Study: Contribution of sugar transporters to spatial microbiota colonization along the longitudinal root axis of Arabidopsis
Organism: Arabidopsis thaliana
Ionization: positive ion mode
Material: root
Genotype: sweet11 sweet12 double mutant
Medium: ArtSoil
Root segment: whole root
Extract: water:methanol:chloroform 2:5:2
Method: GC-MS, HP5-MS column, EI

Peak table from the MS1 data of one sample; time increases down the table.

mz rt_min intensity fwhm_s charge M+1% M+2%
116.0 19.06 2.3e3 2 - - -
161.0 19.06 1.5e3 2 - - -
129.0 19.10 2.7e3 4 - - -
172.1 19.10 3.8e3 2 - - -
218.1 19.10 1.9e3 4 - - -
271.1 19.10 1.9e3 2 1 28 -
361.1 19.10 7.7e3 2 1 33 19
169.0 19.10 2.5e3 2 - - -
243.1 19.10 1.8e3 2 - - -
319.1 19.10 1.3e3 3 - - -
200.0 19.10 1.3e3 2 - - -
217.1 19.11 6.5e3 2 - - -
331.0 19.11 1.4e3 4 - - -
156.0 19.11 1.3e3 3 - - -
206.1 19.12 2.9e3 2 - - -
219.0 19.12 2.3e3 3 - - -
265.0 19.13 9.0e3 2 1 29 -
133.0 19.13 7.3e3 3 - - -
370.1 19.13 7.0e3 2 - - -
279.0 19.13 6.4e3 2 - - -
145.0 19.13 5.0e3 2 - - -
326.0 19.13 3.7e3 2 - - -
193.0 19.13 3.6e3 2 - - -
385.0 19.13 2.6e3 2 1 27 -
353.0 19.13 2.3e3 2 - - -
579.1 19.13 2.3e3 2 1 45 25
87.0 19.13 2.2e3 3 - - -
192.0 19.13 2.0e3 2 - - -
487.0 19.13 2.0e3 2 1 42 -
162.9 19.13 1.9e3 2 - - -
235.0 19.13 1.7e3 1 1 26 -
176.9 19.13 1.6e3 3 - - -
189.0 19.13 1.6e3 3 - - -
563.1 19.13 1.5e3 2 1 48 -
325.0 19.13 9.5e3 2 - - -
205.0 19.13 8.3e3 2 - - -
191.0 19.13 7.5e3 3 - - -
399.0 19.13 7.3e3 2 1 33 -
339.0 19.13 6.2e3 2 1 36 -
461.0 19.13 5.4e3 2 1 48 28
577.2 19.13 5.2e3 2 1 60 -
475.0 19.13 4.8e3 2 1 49 -
371.1 19.13 4.6e3 2 1 29 17
535.0 19.13 3.3e3 2 1 51 -
248.9 19.13 2.7e3 2 - - -
413.0 19.13 2.7e3 2 - - -
280.0 19.13 2.7e3 2 - - -
250.9 19.13 2.3e3 2 - - -
323.0 19.13 1.9e3 2 1 33 -
473.0 19.13 1.9e3 2 - - -
285.0 19.13 1.8e3 2 1 19 -
299.0 19.13 1.6e3 3 1 25 20
263.0 19.13 1.6e3 2 - - -
414.0 19.13 1.5e3 1 - - -
386.9 19.13 1.4e3 2 - - -
537.0 19.13 1.3e3 2 1 42 -
382.9 19.13 1.3e3 2 - - -
489.1 19.13 5.2e3 2 1 42 29
459.0 19.13 3.3e3 2 1 48 -
96.0 19.13 3.1e3 4 - - -
533.0 19.13 1.9e3 2 1 55 -
477.0 19.13 1.8e3 2 1 48 20
135.0 19.13 1.4e3 23 - - -
154.9 19.13 1.2e3 3 - - -
119.0 19.14 1.9e3 3 - - -
96.9 19.14 1.3e3 14 - - -
67.0 19.14 1.3e3 2 - - -
129.0 19.33 3.0e3 3 - - -
239.1 19.33 2.0e3 2 1 23 -
203.0 19.33 1.9e3 2 - - -
101.0 19.33 1.9e3 3 - - -
205.0 19.33 1.9e3 3 - - -
71.0 19.33 1.5e3 3 - - -
97.0 19.33 1.5e3 8 - - -
371.3 19.34 9.0e3 2 1 32 13
361.1 19.45 1.9e3 2 - - -
66.9 19.47 1.4e3 24 - - -
221.0 19.51 4.8e3 2 1 24 -
295.1 19.51 2.9e3 1 1 28 25
369.1 19.51 1.5e3 2 - - -
232.0 19.51 3.2e3 2 - - -
355.1 19.51 2.2e3 2 1 38 25
128.0 19.51 1.8e3 3 - - -
219.0 19.51 1.6e3 2 - - -
260.1 19.51 1.5e3 1 - - -
373.1 19.51 1.5e3 2 1 41 -
273.1 19.51 1.3e3 2 1 30 -
218.1 19.51 4.6e3 2 - - -
246.1 19.51 4.3e3 2 1 26 12
345.1 19.51 2.2e3 2 1 36 25
117.1 19.53 1.6e3 1 - - -
117.0 19.58 3.5e3 2 - - -
397.3 19.59 1.9e3 1 1 38 -
145.0 19.59 1.4e3 2 - - -
132.0 19.59 2.0e3 3 - - -
204.1 19.67 4.6e3 3 - - -
96.0 19.70 2.4e3 7 - - -
96.0 19.76 2.1e3 5 - - -
129.0 19.77 3.7e3 6 - - -
66.9 19.81 1.6e3 19 - - -
133.9 19.95 2.4e3 3 - - -
183.0 19.95 1.5e3 2 - - -
101.0 19.96 1.9e3 3 - - -
190.0 19.96 1.5e3 2 - - -
306.1 19.96 1.4e3 2 - - -
246.0 19.96 1.4e3 2 - - -
232.0 19.96 1.4e3 2 - - -
133.0 19.96 1.0e4 2 - - -
319.1 19.96 1.0e4 2 - - -
117.0 19.96 7.1e3 2 1 15 -
189.0 19.96 5.9e3 2 - - -
230.1 19.96 5.3e3 2 - - -
157.0 19.96 4.1e3 2 - - -
257.1 19.96 4.1e3 2 1 28 -
231.1 19.96 3.9e3 2 - - -
203.0 19.96 3.4e3 2 - - -
143.0 19.96 3.3e3 2 - - -
305.1 19.96 2.7e3 2 - - -
249.0 19.96 2.7e3 2 1 29 -
215.0 19.96 2.5e3 2 - - -
332.1 19.96 2.4e3 2 - - -
163.0 19.96 2.3e3 2 - - -
323.0 19.96 1.9e3 2 1 34 -
233.0 19.96 1.7e3 3 - - -
142.0 19.96 1.7e3 2 - - -
293.1 19.96 1.6e3 2 - - -
263.0 19.96 1.5e3 2 - - -
200.9 19.96 1.5e3 1 - - -
241.0 19.96 1.5e3 2 - - -
102.0 19.96 1.4e3 3 - - -
89.0 19.96 1.4e3 3 - - -
255.0 19.96 1.4e3 3 - - -
116.0 19.96 1.4e3 3 - - -
260.0 19.96 1.3e3 2 - - -
265.0 19.96 1.1e4 2 1 26 -
204.1 19.96 1.0e4 2 - - -
325.0 19.96 1.0e4 2 1 34 -
279.1 19.96 8.2e3 2 - - -
399.0 19.96 7.6e3 2 - - -
402.0 19.96 7.3e3 2 - - -
145.1 19.96 6.7e3 2 - - -
339.0 19.96 6.5e3 2 - - -
331.1 19.96 5.7e3 2 - - -
193.0 19.96 5.2e3 2 1 23 22
475.0 19.96 5.0e3 2 1 46 -
206.0 19.96 4.9e3 2 - - -
459.0 19.96 4.9e3 1 1 34 -
320.1 19.96 4.6e3 2 - - -
245.1 19.96 4.6e3 2 - - -
403.0 19.96 4.5e3 2 1 36 24
192.0 19.96 4.2e3 2 - - -
229.1 19.96 4.1e3 2 - - -
577.2 19.96 3.7e3 2 - - -
400.0 19.96 3.4e3 2 - - -
413.0 19.96 3.3e3 2 - - -
340.0 19.96 2.8e3 2 - - -
353.1 19.96 2.7e3 2 - - -
177.0 19.96 2.6e3 2 - - -
250.9 19.96 2.6e3 2 1 28 -
333.1 19.96 2.5e3 2 1 26 23
72.1 19.96 2.5e3 2 - - -
384.9 19.96 2.5e3 2 1 34 -
578.2 19.96 2.4e3 2 - - -
291.1 19.96 2.2e3 2 - - -
321.1 19.96 2.1e3 2 1 25 -
285.0 19.96 2.0e3 2 1 26 -
247.0 19.96 1.8e3 2 1 27 -
235.0 19.96 1.7e3 2 - - -
347.1 19.96 1.7e3 2 1 38 -
487.1 19.96 1.6e3 2 1 50 -
161.0 19.96 1.5e3 2 - - -
382.9 19.96 1.5e3 2 1 30 -
443.1 19.96 1.4e3 1 - - -
386.9 19.96 1.3e3 2 1 32 29
225.0 19.96 1.3e3 2 - - -
489.1 19.97 6.0e3 1 1 48 29
461.0 19.97 5.5e3 2 1 43 -
535.0 19.97 3.9e3 2 1 45 -
155.0 19.97 3.6e3 2 - - -
259.1 19.97 3.4e3 2 - - -
280.0 19.97 3.1e3 2 - - -
345.1 19.97 2.7e3 2 - - -
463.0 19.97 2.5e3 2 1 36 23
473.0 19.97 2.4e3 1 1 37 -
87.0 19.97 2.3e3 3 - - -
533.0 19.97 2.1e3 1 1 45 -
414.0 19.97 2.0e3 2 - - -
450.2 19.97 1.8e3 2 - - -
477.0 19.97 1.7e3 1 1 40 -
579.1 19.97 1.6e3 2 1 42 -
270.0 19.97 1.4e3 3 - - -
537.0 19.97 1.2e3 2 1 40 26
299.0 19.97 1.2e3 2 - - -
563.1 19.97 1.6e3 2 1 44 -
197.0 19.98 3.3e3 2 1 22 -
97.0 20.01 3.2e3 2 - - -
83.0 20.01 2.8e3 2 - - -
71.0 20.01 2.6e3 2 - - -
95.0 20.01 2.2e3 2 - - -
159.0 20.01 2.0e3 2 1 18 -
